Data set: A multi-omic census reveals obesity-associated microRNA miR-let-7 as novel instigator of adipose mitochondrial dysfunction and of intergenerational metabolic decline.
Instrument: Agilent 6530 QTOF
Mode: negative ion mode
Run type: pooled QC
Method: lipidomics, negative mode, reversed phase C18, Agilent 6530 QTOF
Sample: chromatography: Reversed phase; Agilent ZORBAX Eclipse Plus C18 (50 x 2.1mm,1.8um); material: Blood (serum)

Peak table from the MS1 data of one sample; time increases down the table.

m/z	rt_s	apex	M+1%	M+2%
274.966	677	1.4e3	-	-
261.135	677	1.1e3	-	-
284.268	678	1.7e3	-	-
301.010	678	1.5e3	-	-
239.000	678	1.5e3	-	-
365.032	678	2.5e3	-	-
948.993	678	1.3e3	-	-
266.152	678	1.2e3	-	-
400.148	679	2.7e3	-	-
179.062	679	1.4e3	-	-
171.101	679	1.3e3	-	-
489.289	679	1.3e3	-	-
325.185	679	2.7e3	-	-
446.204	679	2.6e3	-	-
179.057	679	1.5e3	-	-
339.204	679	1.4e3	-	-
367.014	679	1.1e3	-	-
309.176	680	3.1e3	-	-
553.034	680	1.3e3	-	-
192.961	680	1.1e3	-	-
269.246	680	1.8e3	-	-
203.102	680	1.2e3	-	-
225.028	681	1.7e3	-	-
976.951	681	1.1e3	-	-
138.023	681	1.1e3	-	-
629.024	681	1.1e3	-	-
768.998	681	1.1e3	-	-
303.003	682	1.2e3	-	-
146.976	682	1.1e3	-	-
159.080	682	2.4e3	-	-
366.993	682	1.4e3	-	-
171.098	682	1.2e3	-	-
373.203	682	1.2e3	-	-
948.989	683	1.3e3	-	-
421.158	683	1.9e3	-	-
221.002	683	1.9e3	-	-
499.034	683	1.8e3	-	-
403.124	683	1.4e3	-	-
827.007	684	1.4e3	-	-
202.033	684	1.3e3	-	-
745.014	684	1.4e3	-	-
538.024	684	1.1e3	-	-
288.015	685	2.5e3	-	-
217.122	685	2.3e3	-	-
423.131	685	1.5e3	-	-
636.011	685	1.2e3	-	-
274.963	685	1.2e3	-	-
155.030	685	1.6e3	-	-
711.012	685	1.3e3	-	-
540.003	685	1.2e3	-	-
921.025	685	1.1e3	-	-
101.003	686	2.4e3	-	-
203.032	686	1.5e3	-	-
212.102	686	1.2e3	-	-
693.011	687	1.2e3	-	-
531.007	687	2.0e3	-	-
366.995	687	1.4e3	-	-
553.030	687	1.3e3	-	-
896.989	687	1.1e3	-	-
449.010	688	1.8e3	-	-
456.025	688	1.1e3	-	-
308.002	688	1.7e3	-	-
203.028	688	1.6e3	-	-
269.244	688	1.5e3	-	-
478.995	688	1.4e3	-	-
554.014	689	1.3e3	-	-
239.002	689	1.2e3	-	-
169.063	689	1.2e3	-	-
181.072	690	1.4e3	-	-
139.008	690	1.4e3	-	-
233.034	690	1.1e3	-	-
529.020	691	1.6e3	-	-
225.025	691	2.0e3	-	-
271.088	691	1.2e3	-	-
467.008	691	1.1e3	-	-
867.009	692	2.0e3	-	-
171.101	692	1.3e3	-	-
261.136	692	1.3e3	-	-
629.018	692	1.3e3	-	-
504.134	692	1.2e3	-	-
611.012	693	1.5e3	-	-
538.030	693	1.3e3	-	-
102.936	693	1.2e3	-	-
381.227	693	1.2e3	-	-
547.017	693	1.2e3	-	-
839.024	693	1.2e3	-	-
241.216	693	1.1e3	-	-
768.998	693	1.1e3	-	-
464.138	694	1.4e3	-	-
396.986	694	1.2e3	-	-
101.000	694	2.0e3	-	-
297.245	694	1.2e3	-	-
157.123	694	1.2e3	-	-
256.240	695	2.2e3	-	-
240.101	695	1.8e3	-	-
356.969	695	1.7e3	-	-
238.999	695	1.5e3	-	-
581.040	695	1.5e3	-	-
297.087	695	1.3e3	-	-
554.008	695	1.3e3	-	-
421.160	695	1.8e3	-	-
155.030	695	1.7e3	-	-
403.119	695	1.3e3	-	-
146.970	695	1.1e3	-	-
288.018	696	2.6e3	-	-
311.170	696	2.1e3	-	-
376.103	696	1.6e3	-	-
340.126	696	1.3e3	-	-
269.245	696	1.2e3	-	-
379.088	696	1.1e3	-	-
469.272	696	1.2e3	-	-
179.060	697	1.6e3	-	-
160.059	697	1.1e3	-	-
454.118	697	1.3e3	-	-
359.186	697	1.1e3	-	-
581.393	697	1.1e3	-	-
717.034	698	1.2e3	-	-
356.967	698	1.6e3	-	-
581.033	698	1.4e3	-	-
739.019	698	1.1e3	-	-
769.008	698	1.1e3	-	-
307.032	699	1.8e3	-	-
1176.788	699	1.2e3	-	-
423.133	699	1.2e3	-	-
650.994	699	1.1e3	-	-
469.207	699	1.8e3	-	-
202.032	700	1.3e3	-	-
299.146	700	1.5e3	-	-
415.305	700	1.2e3	-	-
307.030	701	2.0e3	-	-
171.137	701	1.1e3	-	-
449.009	702	2.2e3	-	-
221.001	702	1.6e3	-	-
793.005	702	1.1e3	-	-
113.073	702	3.0e3	-	-
478.991	702	1.4e3	-	-
239.000	702	1.4e3	-	-
156.028	703	1.2e3	-	-
383.012	703	1.2e3	-	-
212.100	703	1.1e3	-	-
401.133	704	1.3e3	-	-
373.202	704	1.2e3	-	-
225.023	704	2.0e3	-	-
813.009	704	1.3e3	-	-
337.231	704	1.2e3	-	-
814.992	705	1.2e3	-	-
874.026	705	1.1e3	-	-
288.012	705	2.8e3	-	-
382.134	705	1.2e3	-	-
284.269	705	1.1e3	-	-
499.039	706	1.7e3	-	-
269.239	706	1.1e3	-	-
547.019	707	1.3e3	-	-
171.096	707	1.2e3	-	-
385.001	707	1.1e3	-	-
253.035	708	2.0e3	-	-
253.219	708	2.0e3	-	-
221.002	708	1.7e3	-	-
376.102	708	1.7e3	-	-
146.972	708	1.3e3	-	-
895.008	708	1.1e3	-	-
650.989	708	1.1e3	-	-
423.127	708	1.7e3	-	-
745.011	708	1.4e3	-	-
814.996	708	1.2e3	-	-
159.078	709	2.6e3	-	-
880.043	709	1.1e3	-	-
568.997	709	1.1e3	-	-
270.091	709	1.1e3	-	-
217.164	710	1.4e3	-	-
151.000	710	1.3e3	-	-
745.018	710	1.3e3	-	-
182.993	710	1.2e3	-	-
711.017	710	1.2e3	-	-
240.099	710	1.9e3	-	-
446.981	710	1.9e3	-	-
581.037	710	1.8e3	-	-
203.032	710	1.8e3	-	-
240.983	710	1.7e3	-	-
554.011	710	1.3e3	-	-
769.001	711	1.4e3	-	-
422.996	711	1.3e3	-	-
155.028	712	1.8e3	-	-
487.303	712	1.3e3	-	-
308.004	712	1.2e3	-	-
493.024	712	1.2e3	-	-
301.010	713	1.5e3	-	-
374.997	714	2.1e3	-	-
390.005	714	2.2e3	-	-
151.000	714	1.5e3	-	-
319.232	714	1.5e3	-	-
636.013	714	1.4e3	-	-
529.016	715	1.7e3	-	-
308.001	715	1.6e3	-	-
792.861	715	1.5e3	-	-
635.035	715	1.4e3	-	-
997.011	715	1.2e3	-	-
612.315	715	1.2e3	-	-
693.016	715	1.2e3	-	-
401.135	715	1.2e3	-	-
909.007	715	1.1e3	-	-
449.006	716	1.8e3	-	-
611.010	716	1.5e3	-	-
202.031	716	1.2e3	-	-
382.131	716	1.1e3	-	-
325.182	716	1.1e3	-	-
447.027	717	2.7e3	-	-
171.098	717	1.2e3	-	-
373.199	717	1.1e3	-	-
157.085	717	1.2e3	-	-
642.996	718	1.8e3	-	-
469.276	718	1.2e3	-	-
195.083	718	1.2e3	-	-
726.971	718	1.1e3	-	-
221.000	718	1.8e3	-	-
146.974	718	1.4e3	-	-
415.307	719	1.3e3	-	-
241.097	719	1.1e3	-	-
325.186	719	1.3e3	-	-
635.030	720	1.5e3	-	-
182.990	720	1.2e3	-	-
156.029	720	1.1e3	-	-
155.030	720	1.7e3	-	-
663.031	720	1.6e3	-	-
620.030	720	1.1e3	-	-
401.136	721	1.2e3	-	-
276.993	721	3.0e3	-	-
101.020	721	1.9e3	-	-
487.306	721	1.4e3	-	-
139.009	722	1.1e3	-	-
469.206	722	2.2e3	-	-
383.012	722	1.3e3	-	-
101.000	723	2.4e3	-	-
225.998	723	1.8e3	-	-
949.008	723	1.4e3	-	-
169.064	723	1.1e3	-	-
198.977	723	2.3e3	-	-
340.124	723	1.2e3	-	-
1012.986	723	1.1e3	-	-
159.080	724	2.4e3	-	-
225.025	724	1.9e3	-	-
629.019	724	1.1e3	-	-
390.004	724	2.1e3	-	-
551.213	724	1.7e3	-	-
529.014	724	1.6e3	-	-
171.136	724	1.2e3	-	-
299.148	725	1.4e3	-	-
233.032	725	1.2e3	-	-
612.313	725	1.2e3	-	-
171.097	725	1.1e3	-	-
449.007	725	1.7e3	-	-
283.031	726	3.0e3	-	-
197.964	726	1.6e3	-	-
301.007	726	1.5e3	-	-
769.008	726	1.2e3	-	-
373.202	726	1.1e3	-	-
311.168	726	1.6e3	-	-
478.993	726	1.3e3	-	-
212.099	726	1.1e3	-	-
375.179	727	1.7e3	-	-
174.004	727	1.5e3	-	-
221.000	727	1.5e3	-	-
650.996	727	1.2e3	-	-
297.085	727	1.5e3	-	-
192.960	727	1.2e3	-	-
403.120	727	1.1e3	-	-
611.015	728	1.4e3	-	-
627.213	728	1.1e3	-	-
138.022	728	1.1e3	-	-
353.207	728	1.5e3	-	-
693.009	728	1.5e3	-	-
859.010	728	1.4e3	-	-
560.994	729	1.6e3	-	-
241.097	729	1.4e3	-	-
337.232	729	1.3e3	-	-
325.182	729	1.3e3	-	-
553.032	729	2.0e3	-	-
142.118	729	1.2e3	-	-
454.119	729	1.2e3	-	-
202.031	729	1.1e3	-	-
219.007	730	1.4e3	-	-
146.971	730	1.2e3	-	-
401.135	730	1.1e3	-	-
225.023	731	2.0e3	-	-
463.187	731	1.2e3	-	-
793.004	731	1.1e3	-	-
538.025	731	1.1e3	-	-
446.981	731	2.2e3	-	-
531.004	731	1.8e3	-	-
376.101	731	1.5e3	-	-
238.999	732	1.5e3	-	-
775.003	732	1.2e3	-	-
288.013	733	2.8e3	-	-
611.007	733	1.6e3	-	-
465.016	733	1.4e3	-	-
874.028	733	1.3e3	-	-
212.101	733	1.3e3	-	-
155.002	733	3.1e3	-	-
159.079	733	2.4e3	-	-
155.029	733	1.8e3	-	-
717.026	733	1.3e3	-	-
814.994	733	1.1e3	-	-
449.013	734	1.5e3	-	-
875.010	734	1.1e3	-	-
447.031	734	2.7e3	-	-
146.972	734	1.4e3	-	-
650.994	734	1.3e3	-	-
732.994	734	1.3e3	-	-
711.020	734	1.2e3	-	-
656.887	734	1.1e3	-	-
693.015	735	1.2e3	-	-
253.033	735	2.2e3	-	-
423.130	735	1.5e3	-	-
179.061	735	1.3e3	-	-
274.965	735	1.3e3	-	-
486.992	735	1.1e3	-	-
389.031	736	2.5e3	-	-
930.987	736	1.2e3	-	-
851.002	736	1.2e3	-	-
499.171	736	1.2e3	-	-
417.037	737	2.8e3	-	-
956.982	737	2.0e3	-	-
225.022	737	1.9e3	-	-
775.016	737	1.1e3	-	-
325.185	738	1.2e3	-	-
233.031	738	1.3e3	-	-
472.007	739	1.9e3	-	-
299.147	739	1.5e3	-	-
769.000	739	1.5e3	-	-
478.988	739	1.3e3	-	-
182.991	739	1.2e3	-	-
547.018	739	1.6e3	-	-
745.015	740	1.2e3	-	-
447.024	740	2.7e3	-	-
523.002	740	2.0e3	-	-
806.996	740	1.5e3	-	-
352.214	740	1.4e3	-	-
374.994	741	1.6e3	-	-
239.004	741	1.5e3	-	-
381.168	741	1.2e3	-	-
792.869	741	1.1e3	-	-
181.067	741	1.2e3	-	-
551.219	742	1.8e3	-	-
301.010	742	1.5e3	-	-
308.005	742	1.4e3	-	-
219.005	742	1.3e3	-	-
101.001	742	2.7e3	-	-
309.174	742	1.4e3	-	-
605.003	743	2.0e3	-	-
271.089	743	1.4e3	-	-
221.004	743	1.3e3	-	-
895.009	743	1.3e3	-	-
627.216	743	1.1e3	-	-
947.016	743	1.1e3	-	-
602.976	743	2.3e3	-	-
469.205	743	2.1e3	-	-
469.266	743	1.4e3	-	-
198.044	743	1.1e3	-	-
155.028	744	1.8e3	-	-
384.176	744	1.2e3	-	-
383.014	744	1.2e3	-	-
276.993	745	3.0e3	-	-
217.123	745	2.1e3	-	-
529.014	745	2.0e3	-	-
663.029	745	1.6e3	-	-
382.134	745	1.4e3	-	-
997.008	745	1.4e3	-	-
319.228	745	1.3e3	-	-
456.998	745	2.2e3	-	-
792.859	745	1.7e3	-	-
486.989	745	1.4e3	-	-
656.889	745	1.1e3	-	-
775.012	745	1.1e3	-	-
233.032	746	1.5e3	-	-
171.099	746	1.2e3	-	-
341.111	746	2.0e3	-	-
303.004	746	1.5e3	-	-
376.103	746	1.4e3	-	-
171.136	746	1.1e3	-	-
478.992	747	1.3e3	-	-
937.003	747	1.3e3	-	-
195.085	747	1.3e3	-	-
375.181	747	1.7e3	-	-
356.965	747	1.6e3	-	-
221.000	747	1.5e3	-	-
241.094	747	1.2e3	-	-
239.001	748	1.4e3	-	-
531.010	748	1.8e3	-	-
777.011	748	1.8e3	-	-
146.971	748	1.5e3	-	-
1031.003	748	1.2e3	-	-
978.991	748	1.2e3	-	-
179.062	748	1.1e3	-	-
198.977	749	2.3e3	-	-
554.012	749	1.8e3	-	-
604.999	749	1.8e3	-	-
529.032	749	1.6e3	-	-
356.968	749	1.4e3	-	-
745.022	749	1.4e3	-	-
319.231	749	1.6e3	-	-
